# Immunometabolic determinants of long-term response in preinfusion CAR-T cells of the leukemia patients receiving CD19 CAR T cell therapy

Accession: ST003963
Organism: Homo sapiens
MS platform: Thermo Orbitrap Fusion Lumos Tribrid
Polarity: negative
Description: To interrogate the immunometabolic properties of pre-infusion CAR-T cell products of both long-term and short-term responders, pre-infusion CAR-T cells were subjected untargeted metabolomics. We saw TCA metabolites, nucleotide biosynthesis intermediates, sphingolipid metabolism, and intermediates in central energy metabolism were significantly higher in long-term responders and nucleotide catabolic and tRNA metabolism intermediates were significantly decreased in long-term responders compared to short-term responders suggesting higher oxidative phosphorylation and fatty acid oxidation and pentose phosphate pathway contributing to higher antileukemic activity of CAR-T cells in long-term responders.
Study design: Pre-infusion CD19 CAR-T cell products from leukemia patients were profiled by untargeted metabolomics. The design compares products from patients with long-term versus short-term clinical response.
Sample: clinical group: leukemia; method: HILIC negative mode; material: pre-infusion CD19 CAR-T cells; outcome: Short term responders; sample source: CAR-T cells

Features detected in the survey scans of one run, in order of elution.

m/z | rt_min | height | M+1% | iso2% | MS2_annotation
112.999 | 6.47 | 4.5e5 | - | - |
186.077 | 6.48 | 4.1e6 | 9 | - | C8H12NO4-
88.004 | 6.48 | 4.8e5 | - | - |
172.958 | 6.48 | 8.7e5 | - | - |
196.995 | 6.49 | 4.0e5 | - | - |
128.035 | 6.49 | 3.4e5 | - | - | C5H6NO3-
134.047 | 6.50 | 1.1e6 | - | - | Adenine, C5H5N5 [M-H]-
85.004 | 6.50 | 7.6e5 | - | - |
156.991 | 6.51 | 3.2e7 | - | - |
181.072 | 6.51 | 6.9e6 | 7 | 1 |
119.017 | 6.51 | 7.3e5 | - | - |
88.004 | 6.54 | 4.6e5 | - | - |
336.971 | 6.54 | 4.1e5 | 9 | 14 |
352.945 | 6.55 | 5.9e6 | 9 | 21 |
450.922 | 6.55 | 3.3e6 | 11 | 28 |
254.968 | 6.55 | 2.4e6 | 7 | 14 |
548.899 | 6.55 | 1.5e6 | 13 | 34 |
646.876 | 6.55 | 8.7e5 | 14 | 44 |
132.946 | 6.55 | 5.2e5 | - | - |
434.948 | 6.55 | 3.4e5 | 15 | 19 |
156.991 | 6.56 | 6.2e7 | 4 | 8 |
142.975 | 6.56 | 7.5e5 | 4 | 7 |
121.045 | 6.60 | 9.9e5 | - | - |
221.031 | 6.60 | 8.5e5 | - | - |
119.017 | 6.60 | 7.6e5 | - | - |
85.004 | 6.65 | 6.8e5 | 3 | - |
75.009 | 6.67 | 1.1e6 | - | - |
196.995 | 6.67 | 4.5e5 | - | - |
121.045 | 6.69 | 1.3e6 | - | - |
121.044 | 6.71 | 1.4e6 | - | - |
232.925 | 6.71 | 7.5e5 | - | - |
116.929 | 6.71 | 5.2e5 | - | - |
146.966 | 6.72 | 1.3e6 | - | - |
208.934 | 6.72 | 4.6e5 | - | - |
112.999 | 6.75 | 4.8e5 | 5 | - |
154.947 | 6.80 | 4.0e5 | - | - |
287.994 | 6.81 | 3.6e6 | 14 | 2 |
172.958 | 6.81 | 1.9e6 | - | - |
112.999 | 6.81 | 4.9e5 | - | - |
112.986 | 6.82 | 1.9e6 | - | - | C2F3O2-
206.125 | 6.82 | 1.2e6 | 7 | - |
119.017 | 6.82 | 6.9e5 | 7 | - |
119.035 | 6.82 | 6.7e5 | - | - |
155.002 | 6.82 | 5.6e5 | 3 | - |
88.004 | 6.82 | 5.5e5 | - | - |
128.035 | 6.82 | 5.1e5 | 7 | - | C5H6NO3-
171.066 | 6.82 | 4.4e5 | 8 | - |
124.122 | 6.83 | 1.4e7 | 6 | 1 |
181.072 | 6.83 | 3.5e6 | 6 | 1 |
244.067 | 6.83 | 5.8e5 | 8 | - |
87.009 | 6.83 | 3.2e5 | - | - |
131.035 | 6.84 | 2.1e6 | 5 | - | C5H7O4-
75.009 | 6.84 | 1.3e6 | - | - |
186.077 | 6.85 | 1.9e6 | 8 | - | C8H12NO4-
217.048 | 6.85 | 1.7e6 | 6 | 32 |
88.004 | 6.85 | 5.5e5 | - | - |
103.004 | 6.86 | 7.2e5 | - | - |
124.007 | 6.88 | 3.9e6 | 2 | 4 |
88.004 | 6.88 | 4.0e5 | - | - |
128.035 | 6.89 | 4.6e5 | - | - |
85.004 | 6.90 | 6.9e5 | - | - |
221.031 | 6.91 | 7.1e5 | - | - |
143.021 | 6.93 | 2.1e6 | - | - |
118.970 | 6.95 | 7.6e5 | - | - |
202.034 | 6.95 | 5.5e5 | - | - |
526.988 | 6.95 | 4.1e5 | - | - |
127.001 | 6.96 | 3.9e6 | - | - |
116.973 | 6.96 | 2.4e6 | - | - |
141.010 | 6.96 | 2.1e6 | - | - |
362.982 | 6.96 | 9.9e5 | - | - |
280.979 | 6.96 | 8.0e5 | - | - |
202.044 | 6.96 | 6.3e5 | - | - |
178.291 | 6.96 | 3.7e5 | - | - |
199.022 | 6.96 | 3.5e5 | - | - |
223.020 | 6.97 | 6.1e7 | 6 | 1 |
202.096 | 6.97 | 2.3e6 | - | - |
201.686 | 6.97 | 1.5e6 | - | - |
202.102 | 6.97 | 1.1e6 | - | - |
202.476 | 6.97 | 1.1e6 | 61 | - |
455.014 | 6.97 | 9.7e5 | - | - |
537.017 | 6.97 | 7.7e5 | 14 | - |
619.021 | 6.97 | 6.5e5 | - | - |
444.985 | 6.97 | 5.9e5 | - | - |
140.787 | 6.97 | 4.2e5 | - | - |
141.249 | 6.97 | 3.3e5 | - | - |
305.023 | 6.98 | 1.2e8 | 9 | 2 |
387.026 | 6.98 | 1.0e8 | 11 | 2 |
469.029 | 6.98 | 6.1e7 | 13 | 3 |
551.033 | 6.98 | 4.1e7 | 14 | 3 |
633.036 | 6.98 | 2.4e7 | 17 | 4 |
715.040 | 6.98 | 1.4e7 | 22 | 6 |
291.008 | 6.98 | 1.9e6 | - | - |
201.999 | 6.98 | 1.9e6 | - | - |
373.011 | 6.98 | 1.8e6 | 11 | - |
202.056 | 6.98 | 1.7e6 | - | - |
201.071 | 6.98 | 7.4e5 | - | - |
201.352 | 6.98 | 7.0e5 | - | - |
209.004 | 6.98 | 6.6e5 | - | - |
206.010 | 6.98 | 4.3e5 | - | - |
141.017 | 6.99 | 3.6e8 | 0 | 1 |
142.020 | 6.99 | 1.7e7 | 17 | 1 |
202.090 | 6.99 | 8.4e6 | - | - |
202.064 | 6.99 | 7.5e6 | - | - |
797.044 | 6.99 | 4.4e6 | 18 | 5 |
202.061 | 6.99 | 3.8e6 | - | - |
202.093 | 6.99 | 3.5e6 | - | - |
202.099 | 6.99 | 1.8e6 | - | - |
202.106 | 6.99 | 1.2e6 | - | - |
202.050 | 6.99 | 1.1e6 | - | - |
127.997 | 6.99 | 8.3e5 | - | - |
89.814 | 6.99 | 5.3e5 | - | - |
701.024 | 6.99 | 4.2e5 | - | - |
202.472 | 7.00 | 1.1e6 | 59 | - |
141.247 | 7.00 | 3.5e5 | - | - |
202.088 | 7.01 | 3.1e6 | - | - |
305.039 | 7.01 | 7.2e5 | - | - |
387.050 | 7.01 | 5.2e5 | - | - |
201.352 | 7.01 | 3.7e5 | - | - |
205.207 | 7.01 | 3.4e5 | - | - |
202.058 | 7.02 | 1.9e6 | - | - |
141.027 | 7.02 | 6.9e5 | - | - |
199.023 | 7.02 | 3.2e5 | - | - |
178.294 | 7.05 | 5.4e5 | - | - |
141.010 | 7.08 | 5.7e5 | - | - |
119.017 | 7.09 | 7.9e5 | - | - |
85.004 | 7.11 | 5.2e5 | - | - |
134.047 | 7.12 | 9.2e5 | 8 | - | Adenine, C5H5N5 [M-H]-
128.035 | 7.12 | 3.6e5 | - | - | C5H6NO3-
117.019 | 7.13 | 1.3e6 | - | - |
119.017 | 7.13 | 1.2e6 | 5 | - |
179.038 | 7.13 | 5.5e5 | 7 | - | C6H11O4S-
221.031 | 7.14 | 1.3e6 | - | - |
121.044 | 7.14 | 8.0e5 | 4 | - |
194.989 | 7.14 | 3.3e5 | - | - |
119.035 | 7.15 | 6.4e5 | - | - |
143.991 | 7.15 | 4.6e5 | - | - |
85.004 | 7.16 | 6.0e5 | - | - |
173.053 | 7.21 | 3.4e5 | - | - |
151.071 | 7.22 | 1.1e6 | - | - |
483.101 | 7.22 | 4.0e5 | 16 | 4 |
202.090 | 7.28 | 1.1e6 | - | - |
202.064 | 7.28 | 8.0e5 | - | - |
124.122 | 7.28 | 5.7e5 | - | - |
202.058 | 7.28 | 4.5e5 | - | - |
202.096 | 7.28 | 3.9e5 | - | - |
119.017 | 7.29 | 6.0e5 | - | - |
85.004 | 7.32 | 6.5e5 | - | - |
237.091 | 7.36 | 3.3e7 | 8 | 4 |
319.094 | 7.36 | 3.0e6 | 10 | - |
322.069 | 7.36 | 9.0e5 | 10 | - |
497.172 | 7.36 | 5.9e5 | 18 | 8 |
401.097 | 7.36 | 4.7e5 | 16 | 3 |
85.004 | 7.39 | 6.3e5 | - | - | C2HN2O2-
146.966 | 7.41 | 7.8e5 | - | - |
85.004 | 7.43 | 6.8e5 | - | - | C2HN2O2-
232.975 | 7.44 | 1.7e6 | 7 | - |
117.019 | 7.47 | 1.8e6 | - | - | C4H5O4-
75.009 | 7.52 | 1.1e6 | - | - |
73.029 | 7.52 | 4.4e5 | - | - |
133.014 | 7.52 | 4.0e5 | - | - | C4H5O5-
134.047 | 7.85 | 1.3e6 | - | - | Adenine, C5H5N5 [M-H]-
89.024 | 7.86 | 7.1e5 | - | - | C3H5O3-
119.017 | 7.87 | 5.2e5 | - | - |
94.981 | 7.88 | 4.0e5 | - | - |
124.122 | 7.89 | 3.4e5 | - | - |
377.085 | 7.93 | 3.4e6 | 14 | 28 |
423.112 | 7.93 | 6.7e5 | - | - |
483.133 | 7.93 | 4.2e5 | - | - |
121.044 | 7.93 | 3.3e5 | - | - |
85.004 | 7.95 | 6.3e5 | - | - |
341.109 | 7.97 | 1.0e7 | 13 | 3 |
404.104 | 7.97 | 2.1e6 | - | - |
401.130 | 7.97 | 1.9e6 | 15 | 4 |
112.986 | 7.97 | 1.7e6 | - | - | C2F3O2-
287.994 | 7.98 | 9.0e5 | 14 | - |
202.061 | 7.99 | 3.9e5 | - | - |
119.017 | 8.00 | 6.8e5 | - | - |
116.929 | 8.00 | 3.8e5 | - | - |
141.017 | 8.02 | 3.8e6 | - | - |
245.043 | 8.02 | 5.8e5 | 7 | - | C6H14O8P-
154.947 | 8.07 | 8.1e5 | - | - |
119.017 | 8.08 | 6.4e5 | - | - |
116.929 | 8.08 | 3.9e5 | - | - |
347.075 | 8.09 | 7.2e5 | 13 | - |
85.004 | 8.10 | 6.2e5 | - | - |
254.961 | 8.11 | 3.5e5 | - | - |
374.894 | 8.12 | 3.3e5 | - | - |
232.925 | 8.13 | 4.4e6 | - | - |
292.891 | 8.13 | 1.8e6 | - | - |
256.961 | 8.13 | 1.5e6 | - | - |
310.902 | 8.13 | 9.9e5 | - | - |
196.995 | 8.13 | 9.1e5 | - | - |
233.924 | 8.13 | 6.5e5 | - | - |
314.928 | 8.13 | 5.8e5 | 19 | - |
334.938 | 8.13 | 4.8e5 | 22 | 14 |
292.946 | 8.13 | 4.5e5 | - | - |
85.004 | 8.14 | 5.9e5 | 3 | - |
293.891 | 8.16 | 3.3e5 | - | - |
242.080 | 8.19 | 5.3e5 | 9 | - | C7H17NO6P-
235.953 | 8.19 | 3.7e5 | - | - |
145.062 | 8.20 | 2.3e6 | 5 | 1 | C5H9N2O3-
316.117 | 8.20 | 4.0e5 | 11 | - | C10H23NO8P-
104.035 | 8.25 | 5.8e5 | - | - | C3H7NO3 [M-H]-
104.035 | 8.28 | 7.7e5 | 4 | - | C3H7NO3 [M-H]-
119.017 | 8.28 | 6.6e5 | - | - |
75.009 | 8.35 | 5.4e5 | 4 | - |
161.046 | 8.35 | 3.9e5 | 7 | - |
179.056 | 8.36 | 5.4e6 | 6 | 1 |
239.077 | 8.36 | 3.5e6 | 9 | 2 | C8H15O8-
215.032 | 8.36 | 1.7e6 | 7 | 31 |
75.009 | 8.36 | 7.7e5 | - | - |
85.004 | 8.36 | 5.9e5 | - | - |
131.046 | 8.37 | 6.9e5 | 4 | - |
119.017 | 8.39 | 5.8e5 | - | - |
214.048 | 8.40 | 3.2e6 | 6 | 1 | C5H13NO6P-
78.959 | 8.45 | 4.0e5 | - | - |
116.929 | 8.45 | 3.7e5 | - | - |
286.912 | 8.46 | 6.5e5 | - | - |
370.869 | 8.46 | 4.8e5 | - | - |
172.958 | 8.47 | 3.8e6 | - | - |
154.947 | 8.47 | 9.2e5 | - | - |
234.921 | 8.47 | 4.7e5 | - | - |
173.957 | 8.49 | 3.7e5 | 16 | - |
210.931 | 8.50 | 5.9e5 | - | - |
208.934 | 8.51 | 1.5e6 | - | - |
133.014 | 8.51 | 1.1e6 | - | - | C4H5O5-
119.017 | 8.51 | 6.7e5 | - | - |
78.959 | 8.51 | 6.5e5 | - | - |
202.090 | 8.51 | 4.5e5 | - | - |
428.059 | 8.51 | 4.4e5 | 14 | - |
115.004 | 8.51 | 3.7e5 | 5 | - |
346.056 | 8.52 | 7.4e6 | 10 | 2 |
85.004 | 8.53 | 5.1e5 | - | - |
94.981 | 8.53 | 3.2e5 | - | - |
195.051 | 8.58 | 4.0e5 | - | - |
155.002 | 8.59 | 1.1e6 | - | - |
101.024 | 8.59 | 7.7e5 | 5 | - | C4H5O3-
94.981 | 8.59 | 3.5e5 | - | - |
323.028 | 8.63 | 4.2e6 | 10 | 2 |
89.024 | 8.65 | 7.5e5 | - | - |
75.009 | 8.65 | 7.0e5 | - | - |
128.035 | 8.71 | 9.4e5 | 6 | - |
102.056 | 8.71 | 5.6e5 | - | - | C4H8NO2-
146.046 | 8.72 | 8.0e6 | 5 | 1 |
96.970 | 8.72 | 5.9e6 | - | - |
347.040 | 8.72 | 1.4e6 | 11 | - | Inosine-5'-monophosphate, C10H13N4O8P [M-H]-
234.914 | 8.72 | 5.3e5 | - | - |
178.973 | 8.72 | 4.4e5 | - | - |
252.924 | 8.72 | 4.1e5 | - | - |
78.959 | 8.73 | 6.9e6 | - | - |
174.947 | 8.73 | 2.2e6 | - | - |
336.887 | 8.73 | 6.1e5 | - | - |
314.880 | 8.73 | 5.9e5 | - | - |
114.028 | 8.73 | 3.4e5 | - | - |
244.023 | 8.73 | 3.3e5 | - | - |
254.913 | 8.74 | 2.9e6 | - | - |
236.903 | 8.74 | 1.2e6 | - | - |
334.880 | 8.75 | 1.9e6 | - | - |
314.905 | 8.75 | 1.8e6 | - | - |
202.090 | 8.75 | 6.2e5 | - | - |
138.971 | 8.76 | 6.7e5 | - | - |
78.959 | 8.76 | 2.1e7 | 0 | 1 |
96.970 | 8.78 | 3.7e7 | 0 | 1 |
194.947 | 8.78 | 2.7e7 | 0 | 2 |
78.959 | 8.78 | 2.2e7 | 0 | 1 |
176.936 | 8.78 | 1.6e7 | 0 | 1 |
292.923 | 8.78 | 5.7e6 | 1 | 2 |
306.077 | 8.78 | 8.6e5 | - | - |
229.012 | 8.78 | 7.8e5 | 5 | - |
390.901 | 8.78 | 4.4e5 | - | - |
414.846 | 8.79 | 3.7e6 | 5 | 3 |
512.823 | 8.79 | 1.3e6 | 5 | 5 |
412.883 | 8.79 | 1.1e6 | - | - |
196.895 | 8.79 | 7.6e5 | - | - |
158.925 | 8.79 | 6.4e5 | - | - |
278.950 | 8.79 | 6.4e5 | 6 | 4 |
316.869 | 8.79 | 3.6e5 | 7 | - |
75.009 | 8.84 | 5.9e5 | - | - |
119.035 | 8.86 | 4.9e5 | - | - |
114.028 | 8.86 | 3.4e5 | - | - |
216.928 | 8.87 | 2.0e6 | - | - |
198.918 | 8.87 | 9.3e5 | - | - |
96.970 | 8.89 | 1.9e7 | - | - |
133.014 | 8.90 | 4.9e5 | - | - | C4H5O5-
114.028 | 8.90 | 3.4e5 | - | - |
78.959 | 8.92 | 9.9e6 | - | - |
322.045 | 8.92 | 7.4e5 | 10 | - |
132.030 | 8.92 | 6.1e5 | 5 | - | C4H7NO4 [M-H]-
114.028 | 8.95 | 4.1e5 | - | - |
336.887 | 8.96 | 5.2e5 | - | - |
362.051 | 8.97 | 2.2e6 | 10 | 2 |
114.028 | 9.00 | 4.0e5 | - | - |
119.035 | 9.03 | 5.4e5 | - | - |
479.027 | 9.03 | 3.6e5 | 17 | - |
111.009 | 9.04 | 1.4e6 | - | - | C5H3O3-
113.021 | 9.04 | 3.6e5 | 6 | 9 |
357.104 | 9.05 | 5.7e7 | 14 | 3 |
191.020 | 9.05 | 1.7e7 | 7 | - | Citric acid, C6H8O7 [M-H]-
195.045 | 9.05 | 1.4e7 | - | - |
455.081 | 9.05 | 5.6e6 | 13 | 4 | C12H24O16P-
477.063 | 9.05 | 1.4e6 | 13 | 4 |
715.217 | 9.05 | 1.1e6 | 31 | 6 |
259.022 | 9.05 | 9.5e5 | 7 | - |
202.093 | 9.05 | 6.6e5 | - | - |
202.058 | 9.05 | 5.0e5 | - | - |
202.096 | 9.05 | 4.4e5 | - | - |
201.998 | 9.05 | 3.5e5 | - | - |
202.090 | 9.06 | 8.9e5 | - | - |
75.009 | 9.06 | 6.3e5 | - | - |
202.061 | 9.06 | 5.7e5 | - | - |
202.055 | 9.06 | 4.0e5 | - | - |
202.064 | 9.07 | 1.1e6 | - | - |
513.087 | 9.07 | 8.9e5 | 14 | - |
89.024 | 9.07 | 6.7e5 | 6 | - | C3H5O3-
558.065 | 9.07 | 6.6e5 | 20 | 5 | C15H22N5O14P2-
196.048 | 9.08 | 9.2e5 | - | - |
96.960 | 9.08 | 5.2e5 | - | - |
194.039 | 9.08 | 4.3e5 | - | - |
114.028 | 9.08 | 4.3e5 | - | - |
154.975 | 9.09 | 1.4e6 | 2 | - |
85.004 | 9.10 | 3.6e5 | - | - |
140.012 | 9.11 | 5.1e5 | - | - |
96.970 | 9.13 | 6.6e6 | - | - | H2O4P-
96.960 | 9.13 | 9.4e5 | - | - |
89.024 | 9.13 | 6.8e5 | - | - | C3H5O3-
606.075 | 9.14 | 2.0e6 | 19 | 5 |
333.059 | 9.14 | 7.6e5 | 10 | - | C9H18O11P-
114.028 | 9.15 | 4.2e5 | - | - |
254.913 | 9.16 | 7.1e5 | - | - |
96.960 | 9.16 | 6.3e5 | - | - |
445.053 | 9.16 | 4.9e5 | 14 | - | Cdp-ethanolamine, C11H20N4O11P2 [M-H]-
113.021 | 9.18 | 3.4e5 | - | - |
78.959 | 9.19 | 4.6e6 | - | - |
155.002 | 9.20 | 5.1e5 | - | - |
320.062 | 9.20 | 4.2e5 | 11 | - |
302.052 | 9.20 | 3.2e5 | 10 | - |
336.887 | 9.22 | 3.7e5 | - | - |
85.004 | 9.22 | 3.2e5 | - | - |
155.002 | 9.23 | 5.0e5 | 4 | - |
96.960 | 9.26 | 2.8e6 | - | - |
565.048 | 9.27 | 7.4e5 | 17 | - |
78.959 | 9.28 | 3.0e6 | - | - |
96.960 | 9.29 | 1.2e7 | 0 | 5 |
194.928 | 9.30 | 8.6e5 | - | - |
194.937 | 9.30 | 5.5e5 | - | - |
174.938 | 9.30 | 3.7e5 | - | - |
96.960 | 9.32 | 1.1e7 | 0 | 5 |
155.002 | 9.34 | 4.5e5 | - | - |
96.969 | 9.40 | 5.0e6 | - | - |
114.028 | 9.42 | 3.4e5 | - | - |
96.970 | 9.43 | 4.8e6 | - | - |
78.959 | 9.45 | 3.1e6 | - | - |
114.028 | 9.51 | 3.3e5 | - | - |
78.959 | 9.53 | 2.6e6 | - | - |
155.002 | 9.69 | 5.3e5 | - | - |
75.009 | 9.71 | 5.2e5 | - | - |
111.020 | 9.72 | 3.4e5 | - | - |
201.026 | 9.76 | 3.5e6 | 13 | 11 |
96.970 | 9.92 | 2.0e6 | - | - |
96.970 | 9.98 | 1.9e6 | - | - |
111.020 | 10.07 | 3.3e5 | - | - |
96.970 | 10.19 | 1.9e6 | - | - |
111.020 | 10.20 | 3.2e5 | - | - |
111.020 | 10.40 | 3.2e5 | - | - |
111.020 | 10.58 | 3.4e5 | - | - |
111.020 | 10.74 | 3.4e5 | - | - |
111.020 | 11.12 | 3.7e5 | - | - |
112.999 | 11.27 | 3.3e5 | - | - |
112.999 | 11.32 | 3.5e5 | - | - |
134.047 | 11.44 | 1.7e6 | - | - | Adenine, C5H5N5 [M-H]-
217.003 | 11.46 | 1.4e6 | - | - |
232.975 | 11.51 | 1.4e6 | 6 | - |
111.020 | 11.52 | 4.1e5 | - | - |
112.999 | 11.55 | 3.4e5 | - | - |
89.024 | 11.56 | 1.0e6 | - | - | C3H5O3-
75.009 | 11.57 | 6.9e5 | - | - |
89.025 | 11.74 | 7.6e5 | - | - | C3H5O3-
111.020 | 11.82 | 3.5e5 | - | - |
191.020 | 11.84 | 1.6e6 | - | - | Citric acid, C6H8O7 [M-H]-
111.020 | 11.92 | 3.2e5 | - | - |
155.002 | 12.37 | 7.3e5 | - | - |
283.264 | 12.52 | 4.2e5 | - | - |
255.233 | 12.53 | 5.1e5 | - | - |
112.986 | 12.59 | 2.6e6 | - | - |
146.966 | 12.98 | 4.0e5 | - | - |
75.009 | 13.01 | 3.3e5 | - | - |
194.906 | 13.16 | 4.9e5 | - | - |
112.986 | 13.48 | 4.5e6 | - | - |
112.986 | 13.54 | 4.6e6 | - | - |
75.009 | 13.64 | 3.3e5 | - | - |
112.986 | 13.69 | 4.5e6 | - | - |
202.090 | 14.12 | 3.6e5 | - | - |
155.002 | 14.26 | 1.9e6 | - | - |
94.981 | 14.29 | 4.4e5 | - | - |
310.902 | 14.34 | 3.4e5 | - | - |
75.009 | 14.49 | 3.2e5 | - | - |
293.176 | 14.55 | 7.3e5 | - | - | C17H25O4-
202.090 | 14.55 | 4.1e5 | - | - |
202.089 | 14.64 | 3.3e5 | - | - |
256.961 | 14.65 | 1.3e6 | - | - |
232.925 | 14.66 | 2.4e6 | - | - |
172.958 | 14.66 | 1.1e6 | - | - |
196.995 | 14.66 | 6.7e5 | - | - |
121.030 | 14.66 | 3.9e5 | - | - |
75.009 | 14.66 | 3.3e5 | - | - |
292.891 | 14.81 | 5.6e5 | - | - |
119.017 | 14.83 | 1.2e6 | - | - |
119.035 | 14.83 | 5.7e5 | - | - |
242.176 | 14.87 | 3.9e5 | - | - | C13H24NO3-
116.929 | 14.92 | 1.8e6 | - | - |
135.945 | 14.93 | 5.7e5 | - | - |
85.004 | 14.95 | 1.4e6 | - | - | C2HN2O2-
287.994 | 14.98 | 4.3e6 | 14 | - |
158.939 | 14.98 | 9.4e5 | - | - |
